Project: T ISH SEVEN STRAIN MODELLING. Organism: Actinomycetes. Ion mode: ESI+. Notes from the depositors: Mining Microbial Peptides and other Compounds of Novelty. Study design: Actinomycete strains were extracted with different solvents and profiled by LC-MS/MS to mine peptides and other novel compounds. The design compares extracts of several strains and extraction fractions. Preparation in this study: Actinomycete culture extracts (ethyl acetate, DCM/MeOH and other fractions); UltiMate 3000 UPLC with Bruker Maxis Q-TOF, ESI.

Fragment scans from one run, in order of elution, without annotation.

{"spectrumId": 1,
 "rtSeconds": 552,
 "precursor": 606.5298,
 "mz_values": [97.1047,107.0874,123.1173,161.1267,221.1217,222.1923,231.2215,243.1235,309.2674,311.2853,367.3591,368.3537,375.4086,393.3744,463.2624,493.3387,510.4759,537.4039,542.9927,575.4933,603.5052,604.4537],
 "intensity_values": [18,17,12,15,15,13,17,15,12,12,100,18,13,41,13,15,12,12,11,14,11,16]}

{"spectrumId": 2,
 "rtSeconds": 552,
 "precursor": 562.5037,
 "mz_values": [95.0822,151.1107,161.1329,180.8787,217.1206,221.2237,228.0811,262.2449,263.2576,281.2944,282.2767,284.8160,299.2964,303.3210,307.1548,310.3100,317.3240,367.3558,368.3589,393.3740,559.5329,560.4935],
 "intensity_values": [23,17,16,16,18,14,16,14,14,17,54,17,25,14,16,44,14,100,40,24,17,14]}

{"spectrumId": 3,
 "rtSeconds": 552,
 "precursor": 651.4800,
 "mz_values": [97.0974,113.0978,155.1047,160.1268,169.0554,171.1135,176.0631,190.9001,192.9015,241.2178,245.1315,258.9330,283.2680,309.2764,310.1070,340.3024,369.2300,401.1384,415.0132,648.5412,649.4538,651.4799],
 "intensity_values": [1,1,1,1,1,1,1,1,1,1,1,1,1,1,1,1,1,1,1,1,1,100]}

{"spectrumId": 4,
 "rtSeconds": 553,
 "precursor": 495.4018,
 "mz_values": [170.9928,171.0252,185.0484,204.8775,226.9014,247.2474,268.2969,290.7936,298.8725,309.8200,318.7879,319.7925,326.8191,336.8036,337.8045,343.8394,348.8222,354.8158,369.2871,382.7896,408.7821,495.4027],
 "intensity_values": [5,6,4,5,5,4,4,4,4,4,11,6,4,4,7,4,5,12,4,7,5,100]}

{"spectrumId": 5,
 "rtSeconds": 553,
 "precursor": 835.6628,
 "mz_values": [185.1536,187.1541,190.9068,191.9130,199.1275,200.1331,255.1962,271.0635,283.0328,283.2627,298.2746,307.2704,309.2796,311.2935,312.2997,364.1953,459.2549,525.3695,549.5151,833.5859,833.6890,835.6609],
 "intensity_values": [6,2,2,2,2,2,2,2,2,7,2,2,7,2,4,2,2,2,2,2,2,100]}

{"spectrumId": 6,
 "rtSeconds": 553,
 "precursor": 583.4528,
 "mz_values": [105.0688,125.0573,168.1525,184.8961,265.2518,282.2757,283.2871,297.2990,299.3035,324.2872,339.2851,357.7090,393.2227,393.3017,417.1482,453.2345,483.0272,541.4016,558.0082,581.3777,581.4377,583.4526],
 "intensity_values": [4,5,5,5,3,10,9,4,6,5,3,4,4,4,3,4,3,4,5,6,100,33]}

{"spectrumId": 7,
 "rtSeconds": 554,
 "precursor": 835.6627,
 "mz_values": [135.1133,155.1039,183.0927,185.1542,186.1531,191.0353,248.8658,281.2452,283.2654,284.2628,290.1462,291.0122,309.2809,310.2252,310.2809,311.2868,313.3031,354.3132,583.3684,730.3854,833.5668,835.6644],
 "intensity_values": [2,2,2,16,6,2,2,3,3,3,2,2,20,2,4,4,2,2,4,2,2,100]}

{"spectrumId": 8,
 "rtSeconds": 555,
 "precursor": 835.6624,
 "mz_values": [153.1268,159.0417,185.1496,235.9544,257.1183,283.2631,309.2759,310.2794,359.0216,412.8604,429.2524,444.9823,505.3450,506.6689,561.3176,569.3314,577.4903,608.5515,668.3967,833.5682,833.6774,835.6624],
 "intensity_values": [2,2,2,2,2,5,8,6,3,2,2,2,2,2,2,3,2,2,2,3,2,100]}

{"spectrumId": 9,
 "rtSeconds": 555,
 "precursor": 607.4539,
 "mz_values": [97.1025,105.0663,167.1801,171.1135,171.1468,184.8924,193.1396,195.1288,226.9061,243.2159,277.2224,295.9606,299.3059,309.2712,310.3151,361.3459,441.2559,559.3519,604.6144,605.4167,605.4886,607.4531],
 "intensity_values": [4,3,3,3,4,3,3,3,3,3,2,4,3,3,5,2,3,3,3,5,5,100]}

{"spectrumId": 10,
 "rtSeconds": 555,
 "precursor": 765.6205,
 "mz_values": [97.1055,109.1025,121.1020,124.9382,157.1204,164.0433,209.1871,213.1433,227.1197,246.8832,283.2608,287.1605,311.2960,319.2212,419.3910,420.3906,446.3993,547.4720,719.4909,763.5068,763.6004,765.6208],
 "intensity_values": [3,2,3,2,6,3,2,2,2,2,8,2,5,2,7,2,2,5,2,3,4,100]}

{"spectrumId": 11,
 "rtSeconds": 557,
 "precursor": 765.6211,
 "mz_values": [132.1055,157.1195,159.1312,195.0688,219.2115,283.2670,284.2623,309.2686,311.2899,312.2966,319.1324,343.2144,387.1674,419.3860,547.4919,706.6313,715.4643,762.6542,763.5079,763.5646,763.6246,765.6208],
 "intensity_values": [1,1,1,1,1,2,1,2,1,2,1,1,1,1,1,1,1,1,1,1,1,100]}

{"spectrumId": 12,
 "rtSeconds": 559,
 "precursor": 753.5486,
 "mz_values": [136.1249,155.0832,161.1325,163.9944,177.9257,185.1509,206.8807,249.2237,251.1595,262.2469,266.1137,279.2322,299.0688,311.2971,337.2388,366.9722,390.0598,749.5653,750.5598,750.6877,751.5728,753.5495],
 "intensity_values": [3,3,3,3,3,7,3,3,3,6,3,3,3,3,3,3,3,5,4,3,7,100]}

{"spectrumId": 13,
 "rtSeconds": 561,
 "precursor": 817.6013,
 "mz_values": [95.0868,136.0595,158.1144,239.0837,255.1352,256.0279,299.0601,300.0549,309.2824,310.2763,351.2016,355.0738,374.0762,378.8235,419.0066,479.0895,488.9603,575.3168,593.5800,651.5439,815.5503,817.6024],
 "intensity_values": [8,7,6,5,5,9,12,8,5,7,6,8,7,5,5,5,8,6,6,5,11,100]}

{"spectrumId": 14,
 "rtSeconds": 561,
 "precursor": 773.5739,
 "mz_values": [142.1703,184.0780,202.1066,233.1046,241.1441,251.1313,251.1639,272.2519,282.2838,283.2419,309.2757,311.2746,318.1103,319.2114,381.3676,382.3794,540.6196,583.2528,607.5010,669.5242,703.4671,773.5742],
 "intensity_values": [2,1,1,1,1,1,1,2,2,2,2,1,1,2,2,2,2,1,2,1,2,100]}

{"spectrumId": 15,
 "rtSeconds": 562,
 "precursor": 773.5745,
 "mz_values": [142.9395,176.0883,182.9223,190.9040,194.1127,198.8611,205.1920,208.8888,270.1062,276.9215,295.1844,299.1501,310.2748,315.2532,381.2399,443.3416,464.2967,501.2784,707.6323,769.6447,771.5357,773.5717],
 "intensity_values": [5,5,6,5,5,6,5,6,5,5,4,5,5,5,5,5,5,6,4,9,12,100]}

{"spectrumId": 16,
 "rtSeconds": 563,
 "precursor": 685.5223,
 "mz_values": [109.0999,213.0402,254.2847,264.2747,266.2688,270.2823,282.2778,283.2821,300.2910,301.2954,311.2933,331.1735,353.2647,382.3761,383.3778,384.3806,585.4847,589.4836,604.4030,666.6346,667.6392,685.5195],
 "intensity_values": [2,1,1,3,1,1,14,4,6,1,1,1,1,2,2,1,2,3,1,5,3,100]}

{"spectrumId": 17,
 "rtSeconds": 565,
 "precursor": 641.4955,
 "mz_values": [121.1015,123.1140,169.1020,208.1425,281.2967,297.2846,300.3039,301.1900,309.2609,309.3237,310.3108,311.3138,327.3416,334.7888,381.1339,382.3720,411.2280,435.7145,638.3200,639.4248,639.4746,641.4978],
 "intensity_values": [1,2,1,2,1,1,2,1,1,3,10,5,5,1,1,2,2,1,1,2,12,100]}

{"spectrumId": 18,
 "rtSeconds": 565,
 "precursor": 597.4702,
 "mz_values": [146.0703,146.9130,151.1497,174.1476,189.1685,262.2490,263.1368,280.2660,283.2879,284.9485,298.2732,310.3123,311.3203,312.3083,327.3402,348.1289,364.2157,386.1888,479.6903,580.3673,595.4538,597.4703],
 "intensity_values": [2,1,2,2,1,2,2,2,1,1,2,14,4,3,1,2,2,1,2,1,16,100]}

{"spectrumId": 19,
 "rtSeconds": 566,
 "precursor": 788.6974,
 "mz_values": [109.0998,142.0980,142.9392,162.8965,166.0886,207.1221,267.1630,283.2614,284.2709,285.8133,309.2715,311.2898,312.2974,313.3140,345.2206,377.2624,397.1626,711.0553,785.5748,785.6691,786.5724,788.7012],
 "intensity_values": [11,9,13,9,7,7,7,85,18,8,16,65,19,7,7,8,8,8,100,9,51,27]}

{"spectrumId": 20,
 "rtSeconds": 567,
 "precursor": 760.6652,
 "mz_values": [105.0663,107.9678,109.1036,187.0788,283.2617,284.2646,285.2711,309.2860,311.2952,312.2975,547.4626,559.0110,615.4940,661.5394],
 "intensity_values": [2,3,3,2,81,16,5,3,100,30,5,2,4,2]}

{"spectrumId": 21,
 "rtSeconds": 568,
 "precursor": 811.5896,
 "mz_values": [149.0380,169.1241,180.8751,185.8936,199.1685,200.1727,283.2676,293.1770,309.2755,310.2816,311.1819,311.2936,355.0782,378.1851,391.3054,487.2244,556.0117,621.4942,779.6065,808.6432,809.6043,811.5922],
 "intensity_values": [2,2,2,2,4,6,2,2,5,2,2,6,2,2,2,2,2,3,2,2,2,100]}

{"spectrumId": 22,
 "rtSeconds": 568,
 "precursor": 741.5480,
 "mz_values": [111.0393,137.0584,140.0382,162.9120,195.0039,196.0048,199.1691,200.1691,249.0752,253.1085,283.1550,283.2606,284.2682,309.2846,311.2950,312.3003,408.0171,547.4684,738.5768,738.6287,739.4837,741.5486],
 "intensity_values": [3,2,2,4,27,2,4,5,2,2,2,36,4,4,26,3,2,3,3,2,3,100]}

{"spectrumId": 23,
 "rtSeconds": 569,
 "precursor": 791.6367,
 "mz_values": [109.0330,142.9437,163.1471,187.1466,195.1329,200.1667,233.2242,265.1529,281.1851,283.2637,293.2814,309.2709,310.2766,311.3078,312.3128,321.3249,323.2674,346.9793,621.5228,745.6046,789.6085,791.6351],
 "intensity_values": [1,1,1,1,1,2,2,1,2,7,1,1,1,3,4,1,1,1,2,1,1,100]}

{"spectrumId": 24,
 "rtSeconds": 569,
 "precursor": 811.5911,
 "mz_values": [97.0998,165.1275,172.1434,199.1680,215.0250,216.9193,252.0334,254.9762,255.2174,283.2675,307.2619,309.2819,311.2939,337.3174,438.2449,550.4202,693.5927,707.6489,745.6310,807.6400,809.6472,811.5862],
 "intensity_values": [9,7,8,16,7,9,10,6,8,6,6,11,6,8,12,6,8,7,7,6,16,100]}

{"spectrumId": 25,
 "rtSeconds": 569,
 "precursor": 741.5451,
 "mz_values": [171.1346,184.9480,195.0011,196.0035,225.1622,248.2367,262.2600,263.2538,283.2649,300.1626,303.1012,309.2973,311.2931,312.2981,386.1782,411.1672,546.8065,547.4702,578.5308,738.5957,739.5955,741.5466],
 "intensity_values": [5,4,19,7,5,5,5,4,29,7,5,5,39,11,5,5,4,4,5,13,5,100]}

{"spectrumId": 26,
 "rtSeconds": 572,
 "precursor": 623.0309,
 "mz_values": [245.9371,287.9502,289.9406,290.9265,331.9552,333.9514,351.9582,373.9697,391.9792,393.9686,413.9765,415.9694,416.9539,455.9854,457.9817,475.9931,477.9889,478.9861,540.0074,541.0085,558.0149,623.0317],
 "intensity_values": [10,6,7,8,19,6,8,5,7,28,14,16,5,27,12,35,42,6,100,9,35,91]}

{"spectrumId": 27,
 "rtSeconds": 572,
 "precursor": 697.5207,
 "mz_values": [189.1179,193.1624,206.2012,219.2113,221.1151,227.1084,243.0812,265.1516,265.2508,287.1516,311.2928,312.2970,331.2106,348.1612,453.2882,567.0389,575.5013,593.2275,597.4890,694.5579,695.4413,697.5186],
 "intensity_values": [3,3,3,3,3,3,4,3,4,3,3,3,3,3,3,3,5,3,4,3,3,100]}

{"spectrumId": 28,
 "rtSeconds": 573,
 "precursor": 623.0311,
 "mz_values": [168.0038,287.9473,289.9410,290.9260,291.9387,311.9475,331.9555,351.9547,391.9769,393.9682,395.9741,413.9808,415.9802,455.9842,457.9844,475.9951,477.9893,494.0013,540.0070,541.0121,558.0168,623.0322],
 "intensity_values": [5,11,7,9,7,5,13,9,5,19,6,21,8,26,10,19,35,6,100,12,33,76]}

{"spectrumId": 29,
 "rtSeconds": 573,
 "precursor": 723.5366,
 "mz_values": [141.0734,158.9037,176.0695,178.1708,186.0704,191.0974,195.1699,199.1677,262.2574,272.9704,283.2563,284.2694,311.2841,313.1842,313.2434,395.3817,640.2344,645.4072,720.5836,721.4608,721.5980,723.5352],
 "intensity_values": [2,2,2,1,1,2,2,2,1,2,1,1,2,2,2,2,2,2,2,1,4,100]}

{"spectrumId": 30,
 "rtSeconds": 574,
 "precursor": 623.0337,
 "mz_values": [204.9725,269.9366,289.9481,290.9244,291.9370,331.9519,349.9643,351.9610,353.9521,373.9612,391.9758,393.9680,413.9799,415.9748,455.9932,475.9948,477.9899,478.9808,540.0049,541.0076,558.0165,623.0314],
 "intensity_values": [7,8,9,7,9,17,6,19,7,7,7,30,18,17,17,28,47,7,100,13,21,77]}

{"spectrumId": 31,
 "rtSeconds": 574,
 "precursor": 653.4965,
 "mz_values": [120.9902,133.0750,147.1182,163.1480,177.1073,264.2717,277.1320,282.2879,283.2655,310.2676,311.3001,351.1534,386.3371,423.4306,478.1986,495.2764,511.3274,535.4713,635.5352,651.4830,651.6738,653.4979],
 "intensity_values": [3,2,2,3,4,3,2,3,5,2,8,3,2,2,2,5,2,3,2,3,2,100]}

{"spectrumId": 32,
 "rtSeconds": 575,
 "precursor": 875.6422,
 "mz_values": [137.0451,144.9335,152.0547,153.0329,164.9189,191.0446,201.0389,237.1008,272.1783,283.2703,309.2737,342.7435,349.0808,349.1329,374.9953,395.3865,396.3923,397.3983,541.3403,587.4975,633.3594,875.6412],
 "intensity_values": [9,7,9,4,5,4,4,4,4,5,4,3,4,4,4,10,5,4,13,4,6,100]}

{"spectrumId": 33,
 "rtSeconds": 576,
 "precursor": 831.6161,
 "mz_values": [117.9651,133.0825,163.0005,168.0568,198.9769,221.1334,223.0631,226.9519,283.2630,309.2888,359.0133,365.1642,395.3850,396.3908,397.3913,446.9694,575.3310,609.2639,661.1542,694.5250,829.0355,831.6144],
 "intensity_values": [1,2,1,1,1,1,1,1,1,1,1,1,4,6,3,1,1,1,1,1,1,100]}

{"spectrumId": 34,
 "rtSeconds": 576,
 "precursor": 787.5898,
 "mz_values": [123.1169,133.0831,227.2001,237.0050,262.2518,283.2626,287.0897,309.2787,310.2795,311.2928,312.2928,395.3899,396.3908,397.3966,398.3968,447.3738,511.3005,599.3743,616.0129,724.9833,785.5397,787.5903],
 "intensity_values": [1,1,1,1,1,1,1,5,1,6,1,4,6,2,1,1,1,1,1,1,1,100]}

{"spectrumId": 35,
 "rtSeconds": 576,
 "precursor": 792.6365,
 "mz_values": [117.0520,165.1274,189.1599,209.9431,227.2087,248.0866,283.2621,287.2349,320.1445,426.3298,437.2944,444.3636,457.3690,503.4507,510.3871,536.9854,549.3599,624.2695,631.5601,788.5905,789.5955,790.6080],
 "intensity_values": [7,9,8,9,9,7,9,7,8,9,10,7,12,7,7,7,7,7,10,100,84,32]}

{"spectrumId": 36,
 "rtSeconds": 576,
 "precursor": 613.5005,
 "mz_values": [121.0989,148.9277,157.1003,158.9591,161.0922,176.0198,238.1218,242.0085,251.2353,282.2779,289.0325,309.3175,311.2906,317.2038,350.3092,380.2759,488.3359,520.2955,609.4690,610.4794,611.4858,613.4982],
 "intensity_values": [3,4,4,4,5,3,5,4,5,10,4,5,4,4,4,4,5,4,4,12,16,100]}

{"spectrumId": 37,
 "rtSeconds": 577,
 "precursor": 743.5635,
 "mz_values": [195.0040,283.2600,311.2942,395.3885,396.3904,397.3968,547.4733,743.5627],
 "intensity_values": [2,1,1,2,4,1,1,100]}

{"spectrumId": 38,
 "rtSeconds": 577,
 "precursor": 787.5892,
 "mz_values": [158.9538,175.0330,235.2018,243.1180,252.0342,283.2497,307.2605,309.2769,311.2918,312.2875,333.1419,348.2304,395.3898,396.3908,398.3912,400.2713,591.4218,601.4947,610.5906,626.4639,785.6079,787.5873],
 "intensity_values": [1,1,1,1,1,2,1,8,5,2,1,1,4,5,1,1,1,1,1,1,2,100]}

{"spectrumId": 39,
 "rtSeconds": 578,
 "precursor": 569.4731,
 "mz_values": [136.1185,158.9624,161.0207,183.9875,237.0769,263.0912,282.2878,283.2890,284.2963,307.2591,311.2858,319.1526,323.1449,325.9037,355.2309,567.1757,567.2170,567.4528,567.5090,569.4755],
 "intensity_values": [5,6,5,5,6,4,8,4,6,4,4,9,4,6,4,5,7,25,5,100]}

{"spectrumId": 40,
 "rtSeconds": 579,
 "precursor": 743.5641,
 "mz_values": [97.0988,133.0879,135.1125,142.9391,195.0017,207.0767,221.1964,233.0520,244.9993,261.0905,283.2635,291.1363,297.1292,311.2947,312.3046,323.2586,395.3900,396.3887,399.3946,547.4600,740.7944,743.5646],
 "intensity_values": [2,1,1,1,12,1,1,1,1,1,7,2,1,2,2,3,4,3,1,3,1,100]}

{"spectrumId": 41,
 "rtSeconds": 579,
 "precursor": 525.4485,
 "mz_values": [98.0586,133.9822,148.9370,155.0675,190.0479,229.1383,236.9844,255.2350,317.2012,357.3237,363.2287,396.3023,449.3734,457.3648,522.5840,523.6074,525.4466],
 "intensity_values": [7,7,6,7,5,6,7,7,5,5,6,5,5,6,10,9,100]}

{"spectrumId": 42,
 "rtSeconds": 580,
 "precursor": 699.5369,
 "mz_values": [101.0660,158.9602,171.0704,172.0648,226.9430,247.2360,283.1074,283.2660,309.2725,311.2906,312.3008,355.0653,387.0951,395.3838,396.3879,499.3136,572.0736,599.4824,599.5154,637.4288,697.5745,699.5355],
 "intensity_values": [3,4,4,4,3,4,4,21,3,15,6,5,5,3,6,3,3,4,4,3,3,100]}

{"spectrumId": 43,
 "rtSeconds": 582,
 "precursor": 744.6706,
 "mz_values": [111.1164,141.0543,167.0495,183.0936,195.0032,211.0495,239.1539,283.2618,296.3008,302.9977,304.1186,309.2776,311.2917,312.2968,313.2637,401.3559,433.9944,553.3948,613.5209,643.5374,707.0308,744.6693],
 "intensity_values": [6,6,6,7,34,5,6,100,7,7,7,17,24,8,6,8,6,6,7,12,6,8]}

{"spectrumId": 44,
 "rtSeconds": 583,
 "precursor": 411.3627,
 "mz_values": [97.0975,107.0490,109.1020,117.0707,121.1078,128.0597,135.1152,151.1417,152.1557,159.1169,163.1480,175.0417,175.1183,176.0661,189.0064,191.1805,192.1524,204.0287,205.0480,209.1310,393.3548,411.3673],
 "intensity_values": [8,13,5,7,7,6,6,6,5,10,6,6,7,11,8,7,6,6,7,5,6,100]}

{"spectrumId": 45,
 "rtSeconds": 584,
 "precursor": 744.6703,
 "mz_values": [95.0800,107.0878,110.0579,153.0800,195.0016,197.1351,237.2207,242.1348,251.1313,257.0643,266.1008,283.2620,284.0498,284.2634,285.2656,309.2768,311.2966,337.3044,468.3763,548.4706,705.0064,741.5851],
 "intensity_values": [6,8,7,5,40,6,5,5,7,9,6,100,6,27,6,22,38,5,5,5,6,12]}

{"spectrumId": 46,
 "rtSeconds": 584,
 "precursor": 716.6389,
 "mz_values": [99.1174,142.9561,177.1652,190.8959,203.1856,263.2347,283.2624,284.2672,285.2710,309.7090,311.2928,312.2952,481.2141,483.0218,615.4929,616.5018,617.5091,661.5757,713.5439,714.5020,714.5541],
 "intensity_values": [3,3,2,2,3,3,95,21,3,2,100,27,2,2,2,2,2,4,5,3,2]}

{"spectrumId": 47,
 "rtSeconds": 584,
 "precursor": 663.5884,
 "mz_values": [121.1013,123.0800,124.0873,135.1206,149.1274,153.1293,159.1136,219.1751,302.2128,325.1578,345.2215,376.9823,400.9977,439.2092,494.4114,495.2707,613.4178,622.0215,660.4947,661.5266,661.5795,663.5902],
 "intensity_values": [3,5,6,4,4,3,3,3,3,3,3,3,3,3,4,3,3,4,3,7,5,100]}

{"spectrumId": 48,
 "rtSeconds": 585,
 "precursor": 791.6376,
 "mz_values": [127.1482,135.0969,164.9176,209.0573,225.1333,240.8640,245.9544,275.1599,283.2556,284.8198,301.0460,309.0144,309.2793,335.9854,342.7538,361.2292,443.2686,465.3318,622.5489,789.5443,789.6268,791.6363],
 "intensity_values": [4,3,3,3,3,3,3,3,3,3,3,3,3,4,4,3,3,3,4,3,4,100]}

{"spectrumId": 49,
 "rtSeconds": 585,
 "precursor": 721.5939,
 "mz_values": [283.2642,721.5962],
 "intensity_values": [1,100]}

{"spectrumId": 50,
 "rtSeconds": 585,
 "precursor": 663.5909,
 "mz_values": [107.0824,109.0994,147.1141,149.1346,217.2009,226.9521,231.2007,237.2245,259.0914,265.2504,284.2570,291.1953,311.2944,322.9534,357.1883,548.4663,569.4479,660.5239,661.4879,661.5385,661.5825,663.5892],
 "intensity_values": [2,3,3,3,2,4,3,2,3,3,2,2,3,2,2,3,2,4,2,8,6,100]}

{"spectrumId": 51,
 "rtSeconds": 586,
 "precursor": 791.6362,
 "mz_values": [111.1154,175.1004,175.1325,179.0656,194.1313,226.9496,243.0171,259.0451,322.2664,347.1750,376.7932,423.1166,480.9482,618.2709,721.6028,721.6567,733.6808,762.6088,788.5864,788.8535,789.6156,791.6398],
 "intensity_values": [4,4,4,4,5,6,5,4,4,5,4,4,4,4,6,5,4,4,6,4,5,100]}

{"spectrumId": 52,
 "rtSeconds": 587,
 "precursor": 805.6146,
 "mz_values": [134.0509,140.9718,192.1761,242.0122,249.0278,259.0614,283.0829,283.2713,297.2712,307.2616,309.2661,311.1157,311.2949,360.3162,376.9497,486.9875,503.3760,511.4015,569.3784,802.6965,803.5985,805.6168],
 "intensity_values": [3,4,3,4,4,5,4,4,4,5,8,3,4,4,3,3,3,3,3,4,37,100]}

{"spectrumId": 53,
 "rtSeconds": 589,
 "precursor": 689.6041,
 "mz_values": [172.0533,185.1503,195.0980,198.9953,280.2563,291.0854,295.2646,298.2781,308.9845,309.2781,310.8463,356.8228,378.1418,397.3015,435.1830,507.2679,547.4678,633.5149,635.5276,655.5262,687.4894,689.6011],
 "intensity_values": [5,5,4,4,5,5,5,5,4,12,5,5,4,5,5,5,4,5,6,4,15,100]}

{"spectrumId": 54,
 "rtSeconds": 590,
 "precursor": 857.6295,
 "mz_values": [95.0806,133.0215,152.0507,164.9261,176.0657,207.0224,227.2066,230.1458,273.1751,283.2687,284.2754,285.2839,294.0061,325.2830,356.3521,428.9637,459.7438,678.6089,717.5627,721.6094,788.5392,857.6378],
 "intensity_values": [3,4,6,5,4,3,4,3,3,10,4,4,4,5,3,4,4,3,4,7,3,100]}

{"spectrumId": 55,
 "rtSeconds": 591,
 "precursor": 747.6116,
 "mz_values": [132.1027,142.9384,190.9054,203.0946,234.1919,255.0313,272.2081,280.9983,283.2661,299.2866,309.2776,310.2862,312.2804,383.2762,469.1544,492.9643,551.3683,638.3218,675.5034,692.6129,745.4949,747.6086],
 "intensity_values": [1,2,1,1,1,1,1,1,2,1,3,2,1,1,1,1,1,1,1,1,3,100]}

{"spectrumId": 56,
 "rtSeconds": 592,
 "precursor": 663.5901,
 "mz_values": [242.2799,284.8191,290.9861,319.2313,348.1609,413.2763,475.9846,597.8998,622.0168,622.0478,661.5298,661.5618,663.5919],
 "intensity_values": [5,5,6,7,9,8,6,5,5,6,15,18,100]}

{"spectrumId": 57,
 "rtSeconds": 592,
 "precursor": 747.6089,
 "mz_values": [109.1033,140.9704,155.1099,180.8971,194.9966,216.9278,257.1182,265.2557,283.2625,301.2076,309.2774,311.3008,311.3225,324.2747,337.3101,371.0506,398.1221,466.3752,547.4744,629.5246,745.5106,747.6108],
 "intensity_values": [1,1,1,2,1,1,1,1,2,1,3,1,1,1,1,1,1,1,1,1,2,100]}

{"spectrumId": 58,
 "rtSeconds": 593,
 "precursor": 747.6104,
 "mz_values": [113.0981,132.1076,135.0023,143.9361,149.0951,175.1577,181.0849,225.2255,227.2381,309.2773,310.2835,312.2969,326.3134,413.2011,420.2577,423.3396,443.2696,469.3053,471.2296,745.4984,745.6697,747.6105],
 "intensity_values": [2,2,2,1,1,2,1,2,1,2,2,1,1,1,1,1,1,1,1,1,1,100]}

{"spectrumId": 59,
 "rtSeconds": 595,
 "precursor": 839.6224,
 "mz_values": [139.1163,173.0847,201.1602,225.1711,227.1998,228.2051,253.1092,259.1229,282.2540,283.2589,284.2657,303.2352,307.2758,309.2813,310.2783,311.2805,363.1803,551.3925,569.3857,643.4584,769.5677,839.6222],
 "intensity_values": [1,1,1,1,7,2,1,1,1,3,2,3,1,6,5,1,1,1,1,1,1,100]}

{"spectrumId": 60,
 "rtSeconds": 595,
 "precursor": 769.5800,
 "mz_values": [122.1019,177.1079,197.9707,227.1974,228.2011,255.2307,256.2418,260.9322,262.2417,276.2548,283.2639,284.2673,301.0628,309.2801,312.2937,322.2436,337.3100,569.3914,633.5067,736.5770,766.6180,769.5791],
 "intensity_values": [1,1,1,2,2,1,1,1,1,1,3,3,1,2,1,1,1,1,2,1,1,100]}

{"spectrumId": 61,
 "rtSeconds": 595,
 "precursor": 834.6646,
 "mz_values": [124.0878,147.1224,183.1743,188.0307,197.9357,213.0408,227.2023,228.2022,253.2145,281.2520,309.2799,310.2841,311.3045,316.2620,321.2438,369.2295,487.2822,496.9497,531.1867,552.8399,748.6017,831.5779],
 "intensity_values": [4,5,4,4,4,4,100,19,4,4,86,18,9,4,5,4,4,4,4,4,4,4]}

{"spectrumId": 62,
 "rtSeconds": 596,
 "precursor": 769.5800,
 "mz_values": [137.1345,175.0113,184.8864,195.0941,199.1656,227.1968,228.1994,251.1183,252.2768,264.2752,282.2898,285.9446,309.2821,311.2947,447.2972,448.2325,557.3379,710.6276,765.6231,766.6259,767.6067,769.5757],
 "intensity_values": [2,2,2,2,2,2,3,2,2,3,2,2,9,3,2,2,2,2,2,2,4,100]}

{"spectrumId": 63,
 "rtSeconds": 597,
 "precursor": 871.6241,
 "mz_values": [180.0726,194.0863,204.9107,210.0329,211.1208,309.2704,313.0121,335.3001,401.0606,541.0911,571.3169,573.5092,583.0326,599.0048,613.3332,617.5055,705.5582,757.1440,867.6539,868.6735,869.6662,871.6256],
 "intensity_values": [5,5,5,5,5,4,6,6,4,5,6,5,6,5,5,16,6,6,10,11,9,100]}
